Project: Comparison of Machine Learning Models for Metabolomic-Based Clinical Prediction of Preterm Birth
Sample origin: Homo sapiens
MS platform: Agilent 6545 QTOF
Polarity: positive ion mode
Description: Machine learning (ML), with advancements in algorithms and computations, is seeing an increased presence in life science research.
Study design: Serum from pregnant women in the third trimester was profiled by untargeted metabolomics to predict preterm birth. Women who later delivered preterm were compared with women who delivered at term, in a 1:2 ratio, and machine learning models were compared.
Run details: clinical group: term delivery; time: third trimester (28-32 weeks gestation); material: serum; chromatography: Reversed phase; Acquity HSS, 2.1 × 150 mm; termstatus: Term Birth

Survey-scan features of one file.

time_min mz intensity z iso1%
6.37 209.114 2.0e3 - -
6.39 279.156 7.6e2 - -
6.39 222.146 2.0e3 1 15
6.40 190.086 1.1e3 - -
6.40 252.156 1.1e3 - -
6.40 353.705 5.3e2 - -
6.40 235.094 9.9e2 - -
6.40 375.718 8.3e2 2 28
6.40 609.343 8.1e2 - -
6.40 403.229 6.9e2 - -
6.40 130.065 6.2e2 - -
6.41 157.077 1.2e3 - -
6.41 357.187 1.6e3 1 19
6.41 727.443 1.1e3 1 37
6.42 251.125 1.4e3 - -
6.42 255.193 1.1e3 - -
6.42 285.130 9.4e2 - -
6.43 375.216 1.8e3 - -
6.43 252.123 1.7e3 - -
6.44 337.161 1.5e3 1 16
6.44 144.139 1.4e3 - -
6.44 653.370 6.6e2 - -
6.44 134.096 3.3e3 1 12
6.44 293.135 1.9e3 1 16
6.44 122.096 1.8e3 - -
6.45 243.157 1.2e3 - -
6.46 327.177 1.9e3 1 18
6.46 397.229 1.8e3 2 45
6.46 277.141 1.4e3 - -
6.46 771.469 5.7e2 - -
6.47 245.131 7.2e2 - -
6.47 195.099 1.5e3 - -
6.47 341.193 1.4e3 - -
6.48 433.276 2.1e3 - -
6.48 90.008 1.0e3 - -
6.48 246.243 2.0e3 1 22
6.48 241.104 5.8e2 - -
6.50 279.120 5.2e2 - -
6.50 191.104 2.6e3 1 13
6.50 419.242 1.6e3 2 39
6.50 329.135 5.8e2 - -
6.51 478.305 6.6e2 - -
6.52 238.177 3.1e3 1 12
6.52 214.143 2.1e3 - -
6.52 302.031 9.0e2 - -
6.52 304.028 5.6e2 - -
6.52 339.177 5.3e2 - -
6.53 441.255 1.4e3 2 41
6.54 477.302 3.4e3 - -
6.55 236.089 6.4e2 - -
6.56 193.120 1.6e3 - -
6.56 237.146 3.1e3 1 12
6.56 432.256 8.2e2 - -
6.56 382.206 5.7e2 - -
6.57 463.269 9.2e2 2 50
6.57 294.167 5.9e2 - -
6.58 205.122 1.7e3 - -
6.58 121.088 3.4e3 - -
6.59 264.232 1.1e3 - -
6.60 219.174 2.1e3 1 17
6.60 122.096 1.8e3 - -
6.60 306.242 1.6e3 - -
6.60 123.080 5.6e2 - -
6.60 144.138 1.6e3 - -
6.60 404.220 5.1e2 - -
6.61 273.169 6.9e2 - -
6.61 236.162 6.3e2 - -
6.61 485.282 7.0e2 2 49
6.61 150.062 6.6e2 - -
6.61 157.085 6.2e2 - -
6.61 105.934 5.3e2 - -
6.62 170.575 2.5e3 2 20
6.62 305.133 2.2e3 1 13
6.62 263.125 1.5e3 - -
6.62 311.109 9.7e2 - -
6.62 314.232 2.5e3 1 17
6.62 287.184 2.2e3 1 21
6.62 299.117 9.7e2 - -
6.63 387.234 9.1e2 - -
6.63 331.209 3.3e3 - -
6.63 263.161 1.7e3 1 18
6.64 214.143 3.3e3 1 9
6.64 285.130 6.4e2 - -
6.65 249.109 8.1e2 - -
6.66 269.115 2.7e3 1 14
6.66 247.131 7.1e2 - -
6.67 109.101 1.1e3 - -
6.67 257.136 6.0e2 - -
6.68 401.167 1.5e3 1 18
6.68 311.145 9.0e2 - -
6.68 371.202 5.3e2 - -
6.68 142.562 1.2e3 - -
6.68 227.125 9.6e2 - -
6.68 289.096 6.9e2 - -
6.68 279.120 5.3e2 - -
6.69 331.151 1.7e3 1 20
6.69 285.166 2.2e3 - -
6.71 313.161 2.1e3 - -
6.71 170.154 1.7e3 - -
6.71 360.712 8.7e2 - -
